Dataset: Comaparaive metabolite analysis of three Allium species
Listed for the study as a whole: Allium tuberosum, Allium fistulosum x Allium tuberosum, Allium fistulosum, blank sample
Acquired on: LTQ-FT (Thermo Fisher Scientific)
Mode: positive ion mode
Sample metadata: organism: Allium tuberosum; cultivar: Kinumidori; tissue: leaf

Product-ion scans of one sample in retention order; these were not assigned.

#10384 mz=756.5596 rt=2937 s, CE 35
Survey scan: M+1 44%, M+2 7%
(395.967;3)
(469.978;17)
(478.110;31)
(496.403;39)
(500.461;100)
(518.484;3)
(573.512;4)
(590.521;6)
(593.608;11)
(628.416;5)
(739.299;3)

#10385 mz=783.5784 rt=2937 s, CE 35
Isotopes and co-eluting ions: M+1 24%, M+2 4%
(385.250;4)
(487.261;5)
(500.534;21)
(502.405;90)
(503.410;49)
(520.416;100)
(521.604;15)
(525.312;6)
(584.366;4)
(599.447;11)
(600.390;19)
(698.722;13)
(766.792;2)

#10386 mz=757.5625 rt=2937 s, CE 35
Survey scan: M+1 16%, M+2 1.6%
(472.197;10)
(478.399;91)
(479.106;8)
(496.310;70)
(500.430;100)
(518.121;11)
(519.203;12)
(534.357;3)
(573.175;4)
(574.849;4)
(577.380;3)
(595.073;6)
(609.797;5)
(713.416;6)
(717.494;5)
(739.976;5)

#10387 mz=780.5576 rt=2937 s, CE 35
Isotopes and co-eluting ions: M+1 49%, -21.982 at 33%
(267.021;5)
(285.004;3)
(287.701;4)
(430.416;7)
(456.163;8)
(463.432;10)
(474.111;13)
(500.263;43)
(501.780;20)
(502.432;75)
(503.240;15)
(507.003;8)
(518.294;38)
(519.961;14)
(520.882;4)
(591.148;13)
(596.515;6)
(597.532;40)
(636.108;27)
(667.450;3)
(720.290;100)
(721.405;65)
(744.770;7)
(757.433;9)
(762.652;11)
(763.663;9)

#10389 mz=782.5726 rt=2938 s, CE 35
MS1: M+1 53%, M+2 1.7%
(277.331;5)
(432.742;9)
(488.375;9)
(499.405;4)
(500.600;9)
(501.418;34)
(502.396;100)
(503.533;12)
(520.394;43)
(574.625;3)
(598.523;2)
(599.345;11)
(650.240;7)
(761.679;21)
(766.302;12)

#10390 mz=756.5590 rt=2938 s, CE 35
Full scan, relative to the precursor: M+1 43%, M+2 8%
(441.195;9)
(478.460;56)
(496.348;100)
(500.410;60)
(502.949;17)
(529.942;11)
(553.881;14)
(573.624;4)
(575.762;4)
(637.922;7)
(738.317;6)

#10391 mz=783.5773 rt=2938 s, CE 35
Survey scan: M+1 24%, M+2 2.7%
(251.292;15)
(390.169;6)
(500.261;44)
(502.252;94)
(503.484;24)
(504.288;2)
(506.537;4)
(518.654;2)
(520.272;100)
(521.203;38)
(543.638;4)
(599.045;8)
(599.683;7)
(600.501;11)
(710.536;3)
(722.367;5)
(723.429;3)
(724.177;6)
(739.646;3)
(748.543;2)
(756.291;5)
(765.530;7)
(766.356;11)
(768.784;4)

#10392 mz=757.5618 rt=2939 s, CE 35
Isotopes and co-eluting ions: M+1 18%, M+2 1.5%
(289.294;9)
(431.013;3)
(478.450;44)
(479.338;24)
(496.403;100)
(497.477;14)
(500.211;61)
(501.355;22)
(502.521;8)
(518.232;3)
(519.339;13)
(561.746;8)
(571.598;2)
(573.645;17)
(574.730;12)
(658.749;3)
(679.225;3)
(698.613;5)
(714.546;6)
(730.320;21)
(735.397;33)

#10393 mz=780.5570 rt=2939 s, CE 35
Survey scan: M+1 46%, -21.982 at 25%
(251.953;8)
(293.205;10)
(297.751;6)
(304.256;8)
(424.070;9)
(445.980;43)
(478.480;29)
(499.272;6)
(500.374;100)
(502.272;98)
(503.595;4)
(518.046;51)
(520.618;28)
(527.833;13)
(578.702;9)
(595.290;20)
(596.971;28)
(597.686;12)
(640.445;14)
(719.538;10)
(720.540;57)
(721.399;31)
(736.404;4)
(740.109;4)
(743.466;7)
(749.530;16)
(762.692;17)

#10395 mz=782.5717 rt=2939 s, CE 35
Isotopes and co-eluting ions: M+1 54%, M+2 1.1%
(443.386;6)
(479.542;6)
(500.402;10)
(501.316;14)
(502.471;100)
(503.525;21)
(505.532;4)
(518.733;3)
(519.601;9)
(520.395;28)
(554.023;18)
(598.374;9)
(599.518;24)
(617.137;15)
(641.402;7)
(684.782;6)
(722.244;3)
(722.887;5)

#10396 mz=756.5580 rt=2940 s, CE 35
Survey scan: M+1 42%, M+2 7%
(478.474;71)
(496.431;100)
(500.409;69)
(518.208;7)
(573.245;39)
(601.377;32)
(606.511;8)
(666.086;16)

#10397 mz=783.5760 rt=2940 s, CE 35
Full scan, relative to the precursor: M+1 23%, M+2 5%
(501.665;22)
(502.417;100)
(503.356;9)
(520.354;68)
(553.767;16)
(599.861;14)
(600.957;3)
(626.596;9)
(641.485;12)

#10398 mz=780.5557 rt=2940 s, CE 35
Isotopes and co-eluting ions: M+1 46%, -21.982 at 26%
(326.256;3)
(334.412;11)
(341.244;4)
(349.933;5)
(372.879;4)
(403.933;10)
(443.183;13)
(464.342;3)
(467.571;5)
(478.282;8)
(500.406;100)
(501.373;9)
(502.326;79)
(504.560;3)
(517.850;47)
(520.242;32)
(549.446;7)
(555.954;10)
(596.297;18)
(597.625;27)
(600.478;4)
(667.583;22)
(688.693;6)
(697.518;10)
(720.467;66)
(721.460;45)
(722.511;8)
(763.610;7)

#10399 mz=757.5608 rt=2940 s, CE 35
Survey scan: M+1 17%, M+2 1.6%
(333.094;4)
(419.233;5)
(452.948;3)
(476.503;3)
(478.551;85)
(479.397;10)
(496.337;100)
(497.425;22)
(500.557;64)
(501.522;31)
(502.221;6)
(517.921;3)
(519.346;6)
(528.615;6)
(547.921;16)
(573.522;26)
(615.254;15)
(712.829;5)
(713.873;7)
(729.774;10)
(731.218;6)
(738.786;14)

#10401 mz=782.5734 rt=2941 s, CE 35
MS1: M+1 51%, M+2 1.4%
(227.216;25)
(343.189;20)
(444.416;54)
(446.909;8)
(455.117;17)
(500.267;5)
(501.765;20)
(502.531;100)
(503.199;47)
(518.422;8)
(520.324;82)
(598.750;11)
(599.831;45)
(641.411;5)
(710.981;10)
(722.894;15)
(746.087;12)
(766.219;22)

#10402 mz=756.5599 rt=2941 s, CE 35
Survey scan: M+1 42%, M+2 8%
(373.274;11)
(496.318;100)
(500.277;79)
(501.580;26)
(518.035;8)
(518.655;8)
(575.664;3)
(607.016;8)
(693.851;18)
(735.996;13)
(739.170;21)
(741.190;7)

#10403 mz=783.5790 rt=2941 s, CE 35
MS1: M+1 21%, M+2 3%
(456.272;3)
(473.415;5)
(500.187;6)
(502.245;100)
(503.381;19)
(507.183;4)
(515.488;6)
(516.897;4)
(520.435;37)
(521.411;2)
(599.652;13)
(641.576;4)
(654.773;2)
(658.557;4)
(671.176;2)
(692.501;4)
(766.028;6)

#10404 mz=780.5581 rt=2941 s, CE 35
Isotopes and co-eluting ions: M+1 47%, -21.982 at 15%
(302.977;8)
(337.177;6)
(354.093;8)
(371.878;4)
(409.164;4)
(438.405;7)
(441.459;5)
(444.406;8)
(447.241;9)
(478.575;24)
(484.902;4)
(492.328;4)
(500.385;58)
(502.340;100)
(518.342;26)
(520.458;15)
(554.331;42)
(569.546;5)
(572.434;5)
(596.670;18)
(597.568;3)
(650.747;8)
(719.151;8)
(720.307;100)
(721.589;37)
(722.550;21)
(741.367;6)

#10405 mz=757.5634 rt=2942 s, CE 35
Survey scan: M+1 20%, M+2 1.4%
(478.293;25)
(479.546;11)
(496.359;85)
(500.492;100)
(501.374;49)
(519.076;9)
(536.652;2)
(552.312;2)
(571.806;2)
(573.635;9)
(712.220;4)
(740.926;8)

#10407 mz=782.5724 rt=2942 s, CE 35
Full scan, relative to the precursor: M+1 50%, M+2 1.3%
(442.412;2)
(464.243;8)
(470.417;3)
(478.301;3)
(500.385;4)
(501.129;10)
(502.426;100)
(503.555;9)
(504.160;2)
(520.419;37)
(521.634;3)
(558.913;6)
(631.631;6)
(641.539;3)

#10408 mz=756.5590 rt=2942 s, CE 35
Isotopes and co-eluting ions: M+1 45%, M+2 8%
(375.307;3)
(478.159;48)
(488.721;7)
(500.256;100)
(518.250;14)
(573.730;43)
(607.234;21)
(615.142;12)
(700.823;8)
(715.726;16)
(740.572;11)

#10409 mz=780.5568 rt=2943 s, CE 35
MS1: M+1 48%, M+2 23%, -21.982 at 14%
(282.075;5)
(351.409;5)
(352.180;7)
(392.882;5)
(471.362;6)
(483.031;11)
(499.133;9)
(500.348;93)
(501.277;32)
(502.468;100)
(516.493;9)
(518.455;65)
(596.704;21)
(597.708;32)
(615.364;4)
(618.319;5)
(639.160;2)
(667.526;6)
(668.720;8)
(697.765;16)
(719.500;6)
(720.700;44)
(721.493;11)
(729.704;13)
(744.614;3)
(758.089;7)
(764.538;18)

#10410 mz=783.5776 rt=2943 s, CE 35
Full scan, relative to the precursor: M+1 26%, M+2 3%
(339.006;14)
(428.162;3)
(476.490;7)
(500.450;9)
(501.777;10)
(502.437;100)
(503.366;44)
(505.092;2)
(520.359;70)
(521.204;3)
(522.247;7)
(558.322;4)
(561.014;4)
(585.548;8)
(599.656;20)
(641.641;14)
(671.464;4)
(685.512;3)
(764.344;5)

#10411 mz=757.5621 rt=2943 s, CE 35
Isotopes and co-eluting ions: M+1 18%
(404.252;5)
(419.353;11)
(474.182;4)
(478.255;62)
(479.578;24)
(496.312;91)
(497.580;10)
(500.385;100)
(501.522;30)
(518.610;12)
(547.653;4)
(573.541;25)
(574.305;13)
(609.521;8)
(619.193;29)

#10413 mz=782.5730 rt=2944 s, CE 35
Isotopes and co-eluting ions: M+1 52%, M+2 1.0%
(394.967;4)
(443.261;9)
(447.510;10)
(480.303;14)
(501.376;18)
(502.454;100)
(503.532;13)
(504.427;3)
(509.188;4)
(519.573;5)
(520.345;43)
(529.776;4)
(599.281;7)
(623.725;9)
(690.395;8)
(711.115;5)

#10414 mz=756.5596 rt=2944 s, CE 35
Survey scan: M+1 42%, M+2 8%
(428.302;6)
(432.082;8)
(478.310;40)
(496.107;100)
(496.912;27)
(500.300;95)
(501.944;20)
(518.037;9)
(573.485;5)
(575.625;16)
(593.463;9)
(628.428;24)
(711.570;5)

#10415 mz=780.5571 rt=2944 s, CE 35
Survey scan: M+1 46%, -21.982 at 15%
(350.144;4)
(432.377;4)
(447.175;24)
(478.672;4)
(500.357;88)
(502.431;100)
(503.452;8)
(518.562;42)
(520.502;20)
(574.793;5)
(576.087;4)
(595.347;5)
(596.392;8)
(626.614;8)
(668.625;10)
(719.928;15)
(720.638;26)
(721.653;33)
(745.045;19)

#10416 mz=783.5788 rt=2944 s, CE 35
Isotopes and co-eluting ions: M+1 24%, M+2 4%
(313.308;4)
(377.237;2)
(385.277;4)
(395.871;3)
(414.306;2)
(471.047;3)
(476.401;6)
(500.418;3)
(501.581;10)
(502.334;100)
(503.195;5)
(505.335;5)
(520.417;37)
(521.448;6)
(599.322;5)
(600.333;10)
(602.870;3)
(641.418;13)
(766.025;2)

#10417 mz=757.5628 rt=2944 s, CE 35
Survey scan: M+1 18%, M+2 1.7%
(442.248;6)
(478.533;68)
(479.404;9)
(496.408;100)
(497.231;32)
(500.361;50)
(501.458;19)
(502.495;17)
(518.330;10)
(573.597;11)
(574.692;9)
(606.662;18)
(709.229;16)
(727.618;6)
(739.617;6)

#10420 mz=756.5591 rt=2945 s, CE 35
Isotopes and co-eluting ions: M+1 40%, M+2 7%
(361.434;3)
(384.651;9)
(398.444;3)
(478.246;12)
(496.467;34)
(500.527;100)
(561.104;6)
(573.517;3)
(576.193;3)
(614.258;4)
(647.131;2)
(711.424;3)
(735.955;3)

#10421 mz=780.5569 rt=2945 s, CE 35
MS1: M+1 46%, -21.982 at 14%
(446.890;16)
(455.283;9)
(478.399;8)
(499.136;6)
(500.319;24)
(501.269;2)
(502.507;100)
(503.255;10)
(505.248;5)
(518.428;17)
(520.487;17)
(522.291;3)
(535.332;15)
(597.789;17)
(599.572;11)
(618.769;16)
(676.030;5)
(697.283;18)
(719.934;16)
(721.237;70)
(744.725;6)
(761.514;21)
(762.493;9)

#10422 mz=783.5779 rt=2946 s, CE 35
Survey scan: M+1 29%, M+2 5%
(265.187;3)
(337.188;4)
(406.106;4)
(408.215;3)
(444.351;5)
(500.609;10)
(502.431;100)
(503.497;19)
(504.490;6)
(520.370;33)
(521.484;18)
(560.621;2)
(585.220;2)
(599.719;12)
(600.388;6)
(678.491;4)
(721.617;3)
(723.227;3)
(737.218;4)
(761.091;4)
(766.031;2)

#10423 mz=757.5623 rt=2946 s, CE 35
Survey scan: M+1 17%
(275.114;9)
(336.390;11)
(339.349;6)
(389.479;14)
(478.340;73)
(479.782;18)
(495.913;31)
(496.531;100)
(497.451;40)
(500.335;97)
(501.331;54)
(502.069;9)
(503.688;5)
(518.043;34)
(518.705;9)
(573.487;19)
(574.729;11)
(576.347;10)
(577.256;22)
(606.609;6)
(616.479;13)
(628.853;5)

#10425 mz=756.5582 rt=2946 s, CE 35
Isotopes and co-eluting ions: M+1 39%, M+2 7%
(418.394;8)
(477.840;10)
(478.450;9)
(496.181;19)
(500.392;100)
(518.129;2)
(573.322;4)
(575.707;2)
(613.642;5)
(615.505;3)
(628.072;7)
(653.175;5)
(738.679;4)

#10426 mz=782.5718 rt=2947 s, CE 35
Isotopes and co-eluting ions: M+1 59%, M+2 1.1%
(386.267;11)
(443.424;23)
(455.277;11)
(463.306;9)
(502.167;100)
(504.495;13)
(519.627;4)
(520.458;61)
(521.460;8)
(554.061;32)
(568.246;17)
(598.786;9)
(599.545;13)
(623.814;6)
(696.798;9)
(722.531;12)
(736.201;5)
(739.042;8)
(764.721;4)
(766.093;7)

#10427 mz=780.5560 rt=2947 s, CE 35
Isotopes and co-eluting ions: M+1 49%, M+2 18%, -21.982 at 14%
(265.210;6)
(281.137;7)
(343.064;3)
(362.149;4)
(369.144;5)
(423.357;6)
(446.462;11)
(470.514;7)
(478.580;16)
(498.369;8)
(500.429;100)
(502.311;76)
(503.581;12)
(518.289;47)
(520.309;14)
(522.457;3)
(574.247;3)
(596.498;5)
(597.703;26)
(605.910;4)
(640.708;5)
(679.673;7)
(693.337;7)
(720.390;41)
(721.356;8)
(744.791;9)
(747.493;6)
(764.726;6)

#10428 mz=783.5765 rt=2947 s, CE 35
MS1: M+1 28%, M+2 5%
(443.346;5)
(446.050;2)
(502.436;100)
(503.365;33)
(520.285;20)
(521.450;10)
(599.705;2)
(600.490;3)
(602.143;3)
(616.216;3)
(641.379;3)
(689.491;4)

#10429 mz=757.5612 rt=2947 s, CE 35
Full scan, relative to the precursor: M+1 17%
(280.873;9)
(317.259;8)
(336.123;3)
(352.981;4)
(422.158;17)
(478.326;49)
(479.478;28)
(480.453;2)
(496.324;56)
(497.357;10)
(500.417;100)
(501.128;39)
(569.799;14)
(573.390;45)
(574.488;14)
(575.237;15)
(608.361;6)
(645.644;3)
(677.748;15)
(699.442;4)
(712.336;8)
(713.644;5)
(740.059;9)

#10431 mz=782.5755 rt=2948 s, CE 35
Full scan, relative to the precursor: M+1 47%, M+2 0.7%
(269.967;15)
(282.275;3)
(330.066;8)
(411.725;17)
(500.321;57)
(502.422;100)
(503.406;22)
(504.567;6)
(506.697;4)
(518.539;16)
(520.281;68)
(521.355;13)
(553.830;35)
(576.094;6)
(587.788;4)
(598.545;17)
(599.561;46)
(747.530;17)
(748.201;13)

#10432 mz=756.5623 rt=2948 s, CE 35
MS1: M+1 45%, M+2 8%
(353.210;7)
(422.273;5)
(476.269;5)
(478.442;15)
(496.237;58)
(500.453;100)
(503.421;9)
(517.566;5)
(518.807;18)
(573.627;7)
(594.851;5)
(678.190;2)
(711.548;11)
(730.012;7)

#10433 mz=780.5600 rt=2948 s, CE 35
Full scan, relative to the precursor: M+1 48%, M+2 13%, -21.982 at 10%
(371.929;4)
(406.069;4)
(436.073;18)
(441.530;6)
(454.448;3)
(473.215;20)
(480.353;14)
(500.367;100)
(501.453;26)
(502.435;52)
(518.403;25)
(520.260;35)
(520.865;12)
(560.866;3)
(574.358;4)
(596.930;7)
(597.596;21)
(618.373;9)
(667.591;2)
(720.461;35)
(721.621;31)
(723.723;8)
(758.789;6)

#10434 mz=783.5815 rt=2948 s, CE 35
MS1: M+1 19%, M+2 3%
(380.062;10)
(500.596;15)
(502.333;87)
(503.333;35)
(520.369;100)
(521.215;19)
(522.547;12)
(599.826;15)
(642.489;5)
(724.951;6)
(760.759;5)
(765.010;8)
(767.386;4)

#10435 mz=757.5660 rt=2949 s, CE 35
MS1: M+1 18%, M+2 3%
(308.208;2)
(446.464;6)
(478.357;45)
(494.408;4)
(496.524;64)
(497.447;18)
(500.412;100)
(501.385;13)
(507.370;3)
(518.245;17)
(573.758;10)
(574.624;6)
(575.862;3)
(605.760;6)
(607.404;7)
(617.701;8)
(698.311;3)
(714.370;3)
(739.227;3)
(740.269;5)
(742.141;2)

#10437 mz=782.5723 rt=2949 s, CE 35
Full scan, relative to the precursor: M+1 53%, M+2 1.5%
(310.235;15)
(338.359;7)
(395.082;8)
(434.296;7)
(480.577;12)
(490.454;7)
(498.108;10)
(502.493;100)
(503.498;11)
(504.554;5)
(505.357;6)
(520.535;21)
(599.410;11)
(641.741;3)
(680.756;4)
(708.264;8)
(722.597;6)
(767.146;11)

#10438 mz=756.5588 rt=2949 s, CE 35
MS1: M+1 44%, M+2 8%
(398.052;16)
(419.504;2)
(420.659;13)
(478.659;100)
(495.886;29)
(496.494;41)
(500.284;65)
(533.027;7)
(534.318;9)
(573.322;7)
(606.116;23)
(635.308;12)
(730.142;6)
(738.447;18)

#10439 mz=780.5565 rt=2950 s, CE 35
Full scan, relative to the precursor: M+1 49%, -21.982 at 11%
(259.960;4)
(298.764;5)
(443.522;6)
(447.040;4)
(483.174;8)
(500.481;56)
(502.356;67)
(518.277;16)
(519.941;22)
(520.647;55)
(533.730;6)
(551.408;4)
(577.568;3)
(582.657;2)
(596.431;6)
(597.569;19)
(668.483;3)
(719.582;5)
(720.513;100)
(721.276;50)
(735.515;19)
(747.722;10)
(758.912;12)

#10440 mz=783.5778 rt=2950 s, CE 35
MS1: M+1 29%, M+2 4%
(443.253;5)
(485.230;30)
(500.405;27)
(502.288;100)
(503.203;19)
(508.510;14)
(519.758;7)
(520.475;87)
(521.474;31)
(599.215;30)
(671.388;3)
(723.360;4)
(767.088;9)

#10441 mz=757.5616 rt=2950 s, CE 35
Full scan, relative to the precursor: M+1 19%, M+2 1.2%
(317.217;6)
(347.130;3)
(426.930;8)
(460.250;3)
(478.337;23)
(479.446;7)
(496.451;100)
(497.483;22)
(500.387;84)
(501.576;3)
(518.235;4)
(573.708;4)
(574.504;5)
(612.873;8)
(616.360;10)
(618.624;6)
(734.029;2)
(740.952;3)

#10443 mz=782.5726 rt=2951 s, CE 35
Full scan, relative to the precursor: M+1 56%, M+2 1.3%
(345.244;7)
(478.488;10)
(500.466;16)
(501.831;29)
(502.480;100)
(518.469;4)
(519.306;10)
(520.258;45)
(522.634;2)
(599.598;5)
(654.470;4)
(722.511;16)
(740.407;4)
(746.755;13)
(761.078;16)
(766.203;2)

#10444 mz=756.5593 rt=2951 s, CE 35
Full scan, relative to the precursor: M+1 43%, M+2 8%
(248.842;15)
(395.893;11)
(422.389;35)
(478.177;57)
(496.233;100)
(500.478;76)
(518.329;74)
(534.483;8)
(573.599;18)
(577.661;10)
(582.078;16)
(597.484;6)
(627.344;25)
(628.204;27)
(711.987;30)
(723.977;15)

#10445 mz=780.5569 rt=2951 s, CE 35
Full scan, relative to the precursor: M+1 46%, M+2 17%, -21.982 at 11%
(300.674;5)
(302.135;11)
(308.350;8)
(337.251;4)
(374.881;5)
(430.232;8)
(476.430;9)
(478.140;8)
(499.153;5)
(500.415;100)
(501.339;15)
(502.339;60)
(504.413;6)
(514.425;22)
(518.181;53)
(520.462;22)
(595.964;13)
(596.623;8)
(597.655;5)
(638.998;17)
(667.031;4)
(668.198;3)
(676.516;9)
(720.301;37)
(721.416;15)
(743.783;10)
(744.661;4)
